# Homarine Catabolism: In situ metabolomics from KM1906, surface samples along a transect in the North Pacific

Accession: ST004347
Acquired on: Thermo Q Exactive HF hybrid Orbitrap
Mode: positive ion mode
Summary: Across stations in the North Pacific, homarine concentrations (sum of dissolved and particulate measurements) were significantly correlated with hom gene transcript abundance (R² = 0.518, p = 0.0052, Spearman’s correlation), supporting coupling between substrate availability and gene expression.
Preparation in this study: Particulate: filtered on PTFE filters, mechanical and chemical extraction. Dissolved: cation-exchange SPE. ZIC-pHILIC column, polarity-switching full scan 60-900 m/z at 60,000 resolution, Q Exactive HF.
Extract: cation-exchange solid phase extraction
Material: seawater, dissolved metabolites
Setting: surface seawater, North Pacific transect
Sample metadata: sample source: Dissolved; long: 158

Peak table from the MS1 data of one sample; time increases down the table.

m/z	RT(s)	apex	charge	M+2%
240.906	859	5.8e4	-	-
417.847	859	2.8e4	-	-
460.815	859	2.5e4	-	-
112.095	859	1.6e4	-	-
259.929	859	1.5e4	-	-
340.349	859	1.4e4	-	-
492.876	860	4.4e4	-	-
612.825	860	2.6e4	-	-
127.112	860	1.6e4	-	-
617.781	860	1.6e4	-	-
329.280	860	1.5e4	-	-
139.979	860	1.5e4	-	-
565.899	860	1.5e4	-	-
136.076	860	1.5e4	-	-
377.882	861	5.0e4	-	-
405.913	861	2.6e4	-	-
60.058	862	4.9e4	-	-
333.969	862	2.6e4	-	-
402.867	862	1.8e4	-	-
256.166	862	1.5e4	-	-
254.973	863	2.0e4	-	-
109.065	863	1.4e4	-	-
445.949	863	2.7e4	-	-
721.802	863	1.6e4	-	-
491.815	863	1.6e4	-	-
827.947	864	2.5e4	-	-
169.086	864	1.6e4	-	-
115.051	865	1.8e4	-	-
711.892	865	1.6e4	-	-
97.085	865	1.4e4	-	-
230.995	866	6.5e4	-	-
602.915	866	6.5e4	-	-
179.010	866	5.3e4	-	-
717.909	866	4.8e4	-	-
481.904	866	3.3e4	-	-
486.859	866	3.1e4	-	-
412.892	866	2.8e4	-	-
601.853	866	2.4e4	-	-
450.904	866	2.3e4	-	-
596.898	866	2.1e4	-	-
369.967	866	1.8e4	-	-
675.937	866	1.7e4	-	-
489.917	866	1.5e4	-	-
140.107	866	1.5e4	-	-
172.097	866	1.4e4	-	-
593.004	867	6.3e4	-	-
478.010	867	6.2e4	-	-
487.921	867	5.9e4	-	-
235.951	867	5.6e4	-	-
712.953	867	5.6e4	-	-
722.864	867	3.1e4	-	-
599.956	867	2.4e4	-	-
250.018	867	2.2e4	-	-
595.000	867	2.2e4	-	-
375.930	867	2.1e4	-	-
135.024	867	2.1e4	-	-
716.848	867	2.0e4	-	-
604.911	867	1.8e4	-	-
115.076	867	1.8e4	-	-
335.910	867	1.7e4	-	-
380.885	867	1.7e4	-	-
560.943	867	1.6e4	-	-
284.295	867	1.5e4	-	-
198.934	867	1.4e4	-	-
216.160	867	1.4e4	-	-
707.998	868	3.7e4	-	-
281.009	868	2.1e4	-	-
198.149	868	2.1e4	-	-
251.985	868	2.0e4	-	-
407.936	868	1.4e4	-	-
189.091	868	1.4e4	-	-
244.024	869	2.4e4	-	-
832.902	869	2.1e4	-	-
484.962	869	1.7e4	-	-
714.951	869	1.6e4	-	-
366.910	870	3.3e4	-	-
440.994	870	1.6e4	-	-
153.128	870	1.5e4	-	-
451.928	870	1.4e4	-	-
372.927	871	6.9e4	-	-
292.942	871	4.4e4	-	-
607.870	871	3.7e4	-	-
161.059	871	2.7e4	-	-
497.832	871	2.1e4	-	-
212.212	871	1.9e4	-	-
606.809	871	1.8e4	-	-
330.954	871	1.8e4	-	-
176.962	871	1.8e4	-	-
537.167	871	1.5e4	-	-
166.015	872	5.6e4	-	-
77.039	872	3.4e4	-	-
236.985	872	2.0e4	-	-
727.820	872	1.9e4	-	-
297.898	874	3.8e4	-	-
371.865	874	1.8e4	-	-
243.992	874	1.4e4	-	-
338.924	875	4.4e4	-	-
264.884	875	3.9e4	-	-
158.913	875	3.0e4	-	-
354.027	875	1.9e4	-	-
